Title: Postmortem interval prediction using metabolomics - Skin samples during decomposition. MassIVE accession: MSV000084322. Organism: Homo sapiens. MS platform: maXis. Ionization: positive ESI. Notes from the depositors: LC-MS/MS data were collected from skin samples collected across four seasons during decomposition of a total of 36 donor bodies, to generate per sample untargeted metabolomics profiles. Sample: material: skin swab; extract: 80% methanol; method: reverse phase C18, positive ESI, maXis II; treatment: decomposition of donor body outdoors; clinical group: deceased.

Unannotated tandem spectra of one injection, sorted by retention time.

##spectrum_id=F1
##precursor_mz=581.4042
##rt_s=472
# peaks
339.2821,100 299.1427,65 563.3956,57
161.0966,55 101.0578,45 581.4096,43
323.2945,40 579.4359,40 579.3528,37
299.1020,36 282.2098,35 193.1274,34
225.1070,33 211.1371,32 119.0854,30
337.2546,29 267.1352,29 563.4460,29
237.0315,28 267.1530,28 346.2235,28
261.2184,28

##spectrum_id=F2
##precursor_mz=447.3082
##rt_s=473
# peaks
303.2240,100 445.2359,64 304.2234,38
179.0714,20 167.0362,16 173.0809,15
431.3486,15 106.0433,14 389.1645,14
167.0724,13 390.1722,12 163.0728,12
431.2975,12 211.0961,11 259.0238,11
191.1115,10 407.2842,10 303.1528,9
307.0595,8 429.3131,8 315.0836,8
427.3603,8

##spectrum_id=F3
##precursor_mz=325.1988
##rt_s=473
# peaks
325.1998,100 265.2350,16 323.1899,8
247.2491,8 283.2720,7 161.1364,7
223.2569,6 100.0171,5 155.1725,5
267.1563,5 168.1432,5 237.2050,5
265.2610,5 111.0814,4 151.1579,4
284.2675,4 188.1401,4 235.1243,4
163.1339,4 267.2028,4 323.2521,3
229.1823,3

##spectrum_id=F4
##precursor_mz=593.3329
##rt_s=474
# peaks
593.3317,100 591.3699,65 275.2016,52
591.2962,45 295.2188,36 591.4722,34
133.0966,33 590.4390,32 229.1440,32
591.4196,31 297.2356,31 559.4474,31
137.0600,30 575.4363,29 109.1023,28
277.1933,27 240.1945,26 268.1632,24
294.1848,23 311.2121,23 336.1847,23
309.3023,23

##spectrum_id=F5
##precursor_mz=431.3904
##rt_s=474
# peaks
413.3768,100 431.3949,50 414.3811,37
395.3748,33 129.0854,30 413.3351,24
323.2977,22 195.1094,21 323.2683,20
396.3181,20 255.2165,17 429.3634,16
413.2487,13 161.1318,12 395.3046,12
198.0698,11 131.0644,11 173.1032,11
414.2988,10 395.2367,10 397.3847,10
429.3225,10

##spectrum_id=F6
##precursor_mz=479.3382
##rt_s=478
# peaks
477.3226,100 95.0874,49 463.4085,38
223.1186,29 125.0699,25 191.0576,22
121.1012,21 253.1716,20 186.1736,20
156.1816,19 96.0944,19 239.1484,19
111.0941,18 167.0726,18 401.3602,17
137.1407,17 223.2007,17 105.0598,16
195.1215,16 159.1236,16 464.3932,16
180.0764,15

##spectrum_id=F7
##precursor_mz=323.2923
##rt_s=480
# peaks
323.2888,100 265.2502,21 97.0809,20
85.1049,16 213.1857,16 231.1738,16
284.2691,16 141.1660,15 167.1266,15
121.1002,13 167.1423,12 283.2312,12
181.1607,12 143.1369,11 251.0762,11
283.2781,11 281.2386,10 208.1646,10
305.0983,8 306.2354,6 285.2110,4

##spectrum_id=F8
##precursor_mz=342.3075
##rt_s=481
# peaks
163.0745,100 265.2452,41 105.0331,28
247.2431,22 266.2586,18 95.0823,14
151.1529,14 97.0946,13 340.0506,12
97.0682,11 163.0280,11 248.2320,11
283.2640,10 266.2078,10 154.1723,10
322.3032,9 323.3028,9 324.2989,9
121.0997,8 76.0334,8 225.0391,8
109.1040,8

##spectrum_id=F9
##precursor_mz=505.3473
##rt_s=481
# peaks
505.3445,100 361.2723,52 362.2747,16
125.0957,6 361.2075,6 503.3284,6
463.3399,5 211.1302,5 362.1737,4
417.3200,4 159.0873,4 467.2814,4
179.1091,4 499.3800,4 100.0811,4
363.1813,4 97.0625,3 225.1101,3
203.0651,3 280.2891,3 395.4718,3
487.3513,3

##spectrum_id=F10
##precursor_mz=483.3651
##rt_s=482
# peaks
229.1432,100 295.2630,90 465.3562,35
296.2677,21 466.3625,19 230.1518,13
171.1025,11 230.1320,9 189.1082,8
237.1920,6 481.3466,5 247.1560,5
213.1510,4 467.3642,4 211.1251,4
465.2515,4 219.2094,3 195.0978,3
231.8643,3 239.2355,3 101.0591,3
231.1234,3

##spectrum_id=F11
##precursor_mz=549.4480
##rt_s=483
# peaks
547.3704,100 277.2142,97 377.3325,54
295.2289,53 189.1192,41 533.3828,37
267.1663,36 269.1938,36 549.4469,32
219.2094,31 335.2138,28 503.3192,28
305.1401,27 336.2058,25 173.1216,24
310.1646,24 361.2197,23 179.1477,23
269.1400,23 547.2776,22 175.1142,22
404.2968,22

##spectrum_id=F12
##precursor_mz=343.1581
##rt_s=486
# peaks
163.0759,100 265.2546,34 341.3010,26
105.0356,16 164.0660,13 323.3032,11
135.1123,8 323.2223,7 149.1253,7
107.0871,7 129.0868,7 105.0233,7
167.1386,6 266.1712,6 266.2141,6
283.2098,6 341.3572,6 288.2102,5
193.1565,5 325.2037,5 247.2254,5
165.1696,5

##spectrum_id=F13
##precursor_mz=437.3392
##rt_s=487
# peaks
437.3432,100 155.0889,27 157.1212,27
421.3342,21 422.2443,20 164.1441,19
435.2855,18 141.1309,15 173.1366,14
177.0023,14 326.1252,13 398.2798,13
434.3271,13 231.1837,12 287.2127,12
157.0987,11 294.2454,11 351.2422,11
251.1516,11 300.1900,10 154.1148,10
317.2591,10

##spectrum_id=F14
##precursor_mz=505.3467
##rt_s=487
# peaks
505.3475,100 361.2721,7 333.3193,4
222.1195,4 467.3525,4 503.3415,4
139.1146,4 502.3673,3 213.1470,3
257.1306,3 145.0307,3 259.1773,3
342.3424,3 235.1092,3 377.7416,3
489.3183,3 110.1055,3 214.1449,3
256.2036,3 291.2356,3 162.1210,2
253.1748,2

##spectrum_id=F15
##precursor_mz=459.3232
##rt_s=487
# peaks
457.3632,100 297.2721,47 439.3545,43
239.2413,17 440.3206,15 441.3905,15
457.4210,14 301.2108,12 176.1486,12
241.1783,12 177.1666,11 245.2320,11
203.1921,11 283.2289,11 233.1186,11
457.4094,11 201.1126,10 411.3636,10
269.2201,10 211.1106,10 193.1526,10
271.2380,10

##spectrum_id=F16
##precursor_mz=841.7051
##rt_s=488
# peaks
441.3694,100 401.3387,42 442.3737,28
402.3333,17 443.3757,7 441.2951,6
403.3496,5 442.2671,4 233.1911,4
443.3329,3 262.2463,3 159.1149,3
337.1068,3 287.2300,2 325.3141,2
401.1442,2 839.5197,2 184.1561,2
277.2222,2 165.0697,2 273.1291,2
275.2050,2

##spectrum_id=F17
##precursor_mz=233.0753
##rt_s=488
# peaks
233.0739,100 233.0183,11 232.3338,5
233.4082,4 233.3512,2

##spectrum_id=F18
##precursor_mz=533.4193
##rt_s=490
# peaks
533.4134,100 531.3461,23 249.1203,21
277.2177,20 109.0972,15 107.0874,14
93.0695,13 251.1069,13 265.2494,12
298.2746,12 531.4322,12 295.2315,11
196.1292,11 255.1601,10 211.1279,10
459.4128,10 521.1778,10 229.1486,10
323.2275,10 242.1931,10 225.1326,9
279.1847,9

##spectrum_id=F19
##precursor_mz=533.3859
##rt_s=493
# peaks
531.3230,100 279.2305,97 191.1461,80
149.1261,71 175.1470,70 121.1037,63
253.0473,58 278.1652,57 218.1137,56
181.1185,55 232.1534,55 251.1839,55
225.0998,53 325.2997,53 531.4190,53
195.1391,52 194.0944,51 103.0307,50
278.2225,50 228.0995,50 235.1981,50
503.3781,50

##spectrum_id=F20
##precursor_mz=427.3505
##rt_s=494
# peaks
125.0618,100 95.0844,81 95.0603,67
271.2446,66 231.2110,64 98.0639,59
109.1059,52 425.2843,50 170.0622,50
407.3763,50 425.3646,48 127.1137,47
143.0587,47 203.1719,47 126.0707,45
315.2345,45 180.1774,43 81.0646,42
105.0749,42 123.0836,41 242.1633,41
133.0949,40

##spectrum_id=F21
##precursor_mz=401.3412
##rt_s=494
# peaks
399.3055,100 161.1333,51 135.1218,44
93.0714,40 399.2529,36 395.8780,32
109.0904,32 163.0612,32 237.2149,30
133.1012,29 271.2059,28 163.1391,28
187.1540,26 324.2817,25 279.1937,25
281.2492,25 298.2752,25 95.0662,21
123.1073,19 399.3644,19 383.3361,18
365.3064,17

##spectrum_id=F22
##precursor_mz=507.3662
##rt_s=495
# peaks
507.3651,100 505.3152,13 505.4026,11
313.2773,9 213.1390,8 295.2588,8
323.2806,7 383.3594,7 264.2720,7
170.1061,7 223.1857,6 323.3065,6
292.2648,6 491.4228,6 145.0246,5
229.1456,5 173.0968,5 96.0910,5
179.0876,5 177.1646,5 490.3795,5
204.1342,4

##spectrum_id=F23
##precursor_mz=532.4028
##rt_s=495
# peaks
228.1355,100 530.4001,83 167.1122,67
276.1693,64 530.4322,59 276.1293,57
229.1139,55 343.2686,55 181.1037,53
219.1027,50 223.1759,50 363.2557,48
249.0944,47 280.1557,46 246.2076,45
423.3518,45 497.3069,45 511.4541,45
109.0699,44 252.1668,44 297.2405,42
205.1171,41

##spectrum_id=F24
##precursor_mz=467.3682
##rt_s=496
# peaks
465.3253,100 265.2593,77 187.1369,66
157.1045,63 135.1150,56 143.0642,54
121.0948,45 111.1172,42 177.1661,42
193.1324,40 133.0718,39 215.1199,39
226.1347,39 336.2512,39 169.1493,38
448.4013,38 210.1838,37 449.2072,36
449.7017,36 181.0088,35 351.1345,34
424.2409,34

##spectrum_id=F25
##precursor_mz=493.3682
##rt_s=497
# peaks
491.3795,100 235.1273,71 478.4310,54
95.0877,51 213.1372,39 490.3008,36
263.1992,35 97.1030,34 219.1366,34
265.2147,33 420.3132,33 195.1178,32
237.1536,31 111.0785,30 441.2537,30
175.1151,29 107.0889,28 121.0986,28
229.1835,28 475.3471,28 109.1050,27
260.2047,27

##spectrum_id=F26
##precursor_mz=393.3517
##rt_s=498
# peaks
393.3479,100 83.0899,44 163.1579,30
254.2350,25 352.3762,25 185.1189,24
81.0718,24 159.1108,21 309.1831,21
178.1194,20 309.2586,20 378.3017,18
190.1630,17 210.1294,17 177.0813,16
241.1921,16 123.0999,15 281.1696,15
292.2892,15 239.1735,14 253.1326,14
323.2641,14

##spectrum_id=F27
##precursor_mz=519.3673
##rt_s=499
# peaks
519.3600,100 517.3631,7 503.3727,4
165.1159,3 429.3803,3 215.1318,3
179.1790,3 134.0946,3 349.2288,3
177.0845,3 147.1184,2 424.3647,2
321.2776,2 481.3677,2 213.1515,2
517.2035,2 447.3889,2 503.4305,2
280.2302,2 307.1476,2 305.2719,2
475.2946,2

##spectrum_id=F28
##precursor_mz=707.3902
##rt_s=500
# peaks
707.3967,100 651.3365,12 175.1322,11
651.2817,9 233.1705,7 117.0914,7
365.1273,7 577.2582,6 705.4948,6
99.0806,5 233.1381,4 195.1117,4
115.0806,4 291.1663,4 265.1334,4
652.3281,4 688.4870,4 409.2997,3
705.3217,3 590.4070,3 157.1083,3
293.2178,3

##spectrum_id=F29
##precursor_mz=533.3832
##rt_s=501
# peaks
533.3807,100 531.3762,18 530.3193,10
123.0145,9 251.1679,8 225.1983,8
531.3185,7 295.2640,7 265.2674,6
327.2955,6 389.2626,6 393.2410,6
517.4191,6 167.1137,6 318.2569,6
96.0814,6 295.2270,6 166.0253,5
219.2139,5 282.9997,5 417.3542,5
339.2685,5

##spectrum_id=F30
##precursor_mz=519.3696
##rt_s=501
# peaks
519.3670,100 517.3864,42 517.3508,30
295.2624,22 175.1190,21 119.0820,21
229.1366,19 265.1190,18 96.0474,18
97.1044,17 100.0544,17 321.2765,17
398.3303,16 428.2670,16 264.1956,13
107.0884,13 235.1411,13 295.2405,13
423.2827,13 235.1274,12 502.3727,12
239.1412,11

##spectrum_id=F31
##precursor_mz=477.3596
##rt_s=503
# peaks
475.3468,100 186.1245,36 217.1109,36
237.1799,32 165.1350,31 201.0228,29
459.3979,25 399.2881,24 123.1109,22
203.1733,22 333.2999,22 192.1133,19
475.1516,18 129.9974,15 204.1167,15
475.2445,15 305.2582,14 166.1242,14
439.3684,12 302.2224,7

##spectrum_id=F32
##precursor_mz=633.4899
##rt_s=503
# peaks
631.4599,100 633.4924,93 613.4756,92
337.2723,80 339.2892,62 277.2143,56
351.2614,46 615.4989,38 616.5002,37
262.0975,34 491.3756,32 321.2767,31
614.4816,29 630.4783,28 263.1283,27
487.2777,27 181.1243,26 192.1004,26
262.2096,26 477.3658,26 233.1546,26
278.2154,26

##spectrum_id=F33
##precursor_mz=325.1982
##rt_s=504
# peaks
107.0821,100 124.1188,96 265.2606,89
165.1269,86 323.3244,83 323.2392,74
284.3018,53 323.2940,49 252.2536,46

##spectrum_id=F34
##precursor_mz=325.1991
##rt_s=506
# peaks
269.1190,100 161.1293,83 177.1379,83
149.1333,70 141.1243,62 323.3387,52
322.2692,43 323.1947,25

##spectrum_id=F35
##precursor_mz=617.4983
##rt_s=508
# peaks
617.4967,100 615.4864,20 615.4402,17
335.2102,16 337.2690,11 599.5080,10
277.2167,9 615.3552,9 533.4238,8
241.1920,8 259.1870,7 336.2154,7
321.2293,7 599.4398,7 261.2217,7
317.2014,6 601.4580,6 315.2745,6
311.2561,6 376.2120,6 414.3958,6
583.3815,6

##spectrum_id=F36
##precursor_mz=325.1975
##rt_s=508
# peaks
325.2010,100 323.2914,65 93.0718,20
323.1999,12 181.1468,9 111.0833,8
181.0419,8 165.1324,7 237.2176,6
287.8751,6 109.1047,6 215.1877,5
283.2560,4 266.2351,4 116.1454,3
246.8492,2

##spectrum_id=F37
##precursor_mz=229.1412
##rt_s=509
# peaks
229.1401,100 211.1266,19 125.0960,18
97.1028,16 153.0875,16 143.1051,15
189.0982,12 171.1053,11 149.0461,11
189.0738,10 171.0776,8 128.1039,4

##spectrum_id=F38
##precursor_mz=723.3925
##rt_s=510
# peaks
723.3876,100 667.3290,16 611.2579,10
499.1363,6 721.4368,5 521.2635,5
669.3172,5 668.3256,4 537.2035,4
593.2651,4 465.2083,4 364.1530,3
612.2692,3 437.1842,3 135.1262,3
703.5201,3 267.1170,3 421.2718,3
240.0896,3 443.0732,3 423.2028,3
100.0802,3

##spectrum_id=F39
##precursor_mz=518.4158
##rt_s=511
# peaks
518.4102,100 261.1420,18 235.0987,13
149.0466,12 265.1289,12 119.0852,11
264.1923,10 238.1259,10 237.1509,9
273.1852,9 249.1589,9 228.1732,9
286.1844,8 489.3119,8 253.1725,7
516.4496,7 225.1434,7 323.3014,6
349.2935,6 375.2692,6 264.1533,6
191.1444,6

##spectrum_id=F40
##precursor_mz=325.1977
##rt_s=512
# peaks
325.1957,100 173.1334,11 181.1203,10
241.2436,7 269.1541,7 233.0435,6
227.0924,5 267.2731,5 268.2570,4
309.1920,4 323.2810,4 159.1049,4
265.2466,2 299.2898,2

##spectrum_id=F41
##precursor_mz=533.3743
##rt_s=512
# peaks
533.3732,100 531.3480,23 247.1340,12
256.1918,12 253.1847,12 317.2403,11
461.3754,11 113.0622,10 279.2294,10
350.2753,10 83.0867,9 114.1052,9
488.4524,9 209.1057,9 261.1538,9
269.2362,8 517.4083,8 154.1651,8
371.3536,8 431.3183,8 516.4669,8
223.1285,8

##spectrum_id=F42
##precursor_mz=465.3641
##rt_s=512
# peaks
463.3744,100 465.3639,79 177.0910,26
445.3687,24 168.1383,18 193.1624,18
161.1434,18 167.0715,17 137.0877,17
325.2524,16 105.0732,16 191.0763,16
217.1476,15 317.2286,15 390.3322,14
463.2195,14 125.0440,14 323.2495,14
126.1347,13 208.1294,13 445.3195,13
417.3519,12

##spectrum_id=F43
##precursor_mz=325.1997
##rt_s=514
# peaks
325.1999,100 323.2974,11 323.3239,10
97.0939,9 185.1559,9 286.2844,9
135.1159,8 213.1822,7 139.1405,7
125.0688,6 139.1038,6 237.1279,6
323.2228,4

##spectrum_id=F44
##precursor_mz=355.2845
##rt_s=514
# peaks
355.2812,100 353.3531,25 222.0207,17
292.2668,17 352.8769,14 185.1846,12
324.3047,10 353.2892,9 321.2782,8
181.1480,3

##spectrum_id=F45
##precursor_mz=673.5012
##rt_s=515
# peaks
673.4957,100 671.4695,40 671.3727,11
317.1546,6 317.1813,6 396.2740,6
339.2748,6 193.0150,5 220.1387,5
361.2226,5 377.2018,5 375.2492,5
670.4833,5 184.0704,5 261.2020,5
315.2289,5 520.3801,4 671.3074,4
179.1491,4 282.2656,4 417.2897,4
333.1533,4

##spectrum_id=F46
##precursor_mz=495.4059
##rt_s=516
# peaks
493.3981,100 213.1462,78 493.3507,74
247.2409,55 196.1636,51 214.1652,43
93.0616,41 321.2458,38 477.3873,38
451.3721,37 224.1831,37 323.3243,36
95.0915,36 167.1410,34 174.1024,34
478.4081,34 475.3934,33 451.3293,32
493.2969,31 107.0861,31 240.1940,31
163.1118,30

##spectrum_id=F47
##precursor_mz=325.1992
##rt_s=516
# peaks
325.1996,100 107.0476,11 323.2914,8
307.2694,8 139.1037,7 97.1017,7
308.2141,7 199.1624,7 269.1443,6
291.1812,5 251.2408,4 185.8806,2

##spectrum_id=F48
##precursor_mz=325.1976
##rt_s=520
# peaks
323.2652,100 269.1466,92 215.1191,67
287.2738,59 181.1262,56 221.1271,56
165.0912,53 173.1035,53 323.2980,37
250.1943,24 113.0898,17

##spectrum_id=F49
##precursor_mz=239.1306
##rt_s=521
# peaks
163.0704,100 166.1255,25 105.0362,22
164.0996,6

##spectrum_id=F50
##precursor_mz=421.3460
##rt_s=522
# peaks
421.3411,100 217.1611,93 173.1294,21
217.1306,19 218.1679,17 175.1402,8
237.0571,6 207.1748,6 149.0259,6
243.1791,6 231.1507,6 199.1460,5
203.1550,5 419.3346,5 232.1856,5
161.0957,5 174.1432,5 188.1197,5
159.1163,5 180.9943,5 191.1646,5
133.0887,4

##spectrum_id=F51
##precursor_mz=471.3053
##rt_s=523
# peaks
471.3044,100 297.2729,42 97.0795,30
265.1837,24 109.1019,22 231.1188,21
227.0695,21 298.2330,18 169.1224,18
93.0488,17 453.4443,17 243.1748,17
266.1683,17 262.1111,17 365.3249,17
451.2923,17 213.1515,15 437.3994,14
367.2427,14 431.3689,14 424.4201,14
455.2378,14

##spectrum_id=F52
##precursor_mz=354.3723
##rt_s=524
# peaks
227.1433,100 222.0460,98 102.0952,88
352.1749,88 223.2030,79 277.1921,79
149.1294,63 147.0754,60

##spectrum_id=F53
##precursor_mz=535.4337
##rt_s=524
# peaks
323.2910,100 253.1784,69 533.4272,37
533.3815,30 194.1210,24 532.4350,24
532.3912,24 535.4302,23 324.2937,23
255.1567,20 254.1824,15 324.2383,15
533.4677,13 207.1702,12 519.4168,12
250.1804,11 399.3085,11 404.2988,11
281.1647,10 263.2232,9 179.1287,9
276.1991,9

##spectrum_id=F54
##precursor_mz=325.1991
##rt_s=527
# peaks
325.2036,100 323.1907,17 323.2966,15
202.1684,12 267.1570,12 307.2513,10
141.0694,10 99.0472,9 203.0274,7
297.3328,7 175.1215,6 322.2642,5
244.2486,4

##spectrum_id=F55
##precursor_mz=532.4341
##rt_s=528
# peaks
532.4263,100 253.1814,65 323.2842,65
253.1535,37 250.1753,35 323.3133,33
139.1105,27 91.0556,24 251.2075,24
111.0800,24 255.1642,23 265.2281,20
279.2339,20 529.4058,20 252.1614,20
115.0780,19 324.3141,19 268.2643,18
252.2043,18 248.2139,17 305.2104,17
383.3430,17

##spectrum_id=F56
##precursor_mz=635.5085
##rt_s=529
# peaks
323.2946,100 617.5094,90 616.5023,64
335.2643,62 353.2541,58 353.2321,57
633.4538,53 339.2908,51 633.5026,51
618.5199,51 355.2920,48 265.2622,45
97.1006,40 225.1541,40 339.2493,37
340.2420,36 249.1873,36 251.1198,35
615.4828,33 147.1084,33 618.4469,32
125.0765,31

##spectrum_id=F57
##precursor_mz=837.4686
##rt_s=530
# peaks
283.2540,100 835.4879,56 175.1394,48
834.5732,48 117.0836,42 835.5909,32
295.2454,31 369.2717,31 293.1888,31
563.3400,29 621.4121,28 835.4193,28
210.1162,28 382.2854,27 653.5756,27
389.2364,27 151.1077,26 563.3764,26
505.3279,26 554.3289,26 152.1114,25
193.1156,25

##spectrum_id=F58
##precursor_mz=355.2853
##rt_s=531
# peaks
261.1765,100 227.1902,89 235.1287,77
353.2321,76 353.3176,74 353.1792,70

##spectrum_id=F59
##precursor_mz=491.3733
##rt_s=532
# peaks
491.3733,100 192.1412,12 239.1336,11
275.2917,9 194.1452,9 335.2623,9
109.0645,8 317.2501,8 323.3087,8
275.2642,8 307.2180,8 475.3875,8
455.3423,7 488.5026,7 345.2791,7
323.2706,7 489.3650,7 315.2630,7
163.1068,6 473.4281,6 310.3419,6
322.2736,5

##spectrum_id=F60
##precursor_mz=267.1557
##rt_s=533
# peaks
267.1557,100 223.1320,13 179.0752,13
250.2181,13 203.1472,11

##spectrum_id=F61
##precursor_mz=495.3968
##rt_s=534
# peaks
213.1492,100 323.2930,56 214.1486,20
493.3940,19 324.2990,12 239.1687,8
323.2370,7 224.2024,5 155.0954,4
155.1072,4 475.3805,4 173.1300,4
325.2672,4 323.2096,4 318.7803,3
432.3572,3 492.3372,3 109.0993,3
237.1420,3 123.1153,3 136.0916,3
323.1185,3

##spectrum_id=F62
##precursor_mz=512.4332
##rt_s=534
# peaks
213.1469,100 323.2943,49 214.1483,17
229.1475,9 324.3027,9 493.3857,9
213.0891,7 279.2380,6 224.2156,6
214.1257,6 129.9248,6 211.1142,5
232.1261,5 139.1157,5 277.1226,5
492.4287,5 247.2071,4 337.9858,4
360.3258,4 165.1305,4 363.1704,4
107.0842,4

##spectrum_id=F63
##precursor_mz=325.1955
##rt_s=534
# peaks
325.1974,100 323.2824,49 261.9035,16
251.1250,13 93.0717,13 155.1063,13
267.1363,12 323.1789,12 205.1262,12
293.2086,7 256.2430,6
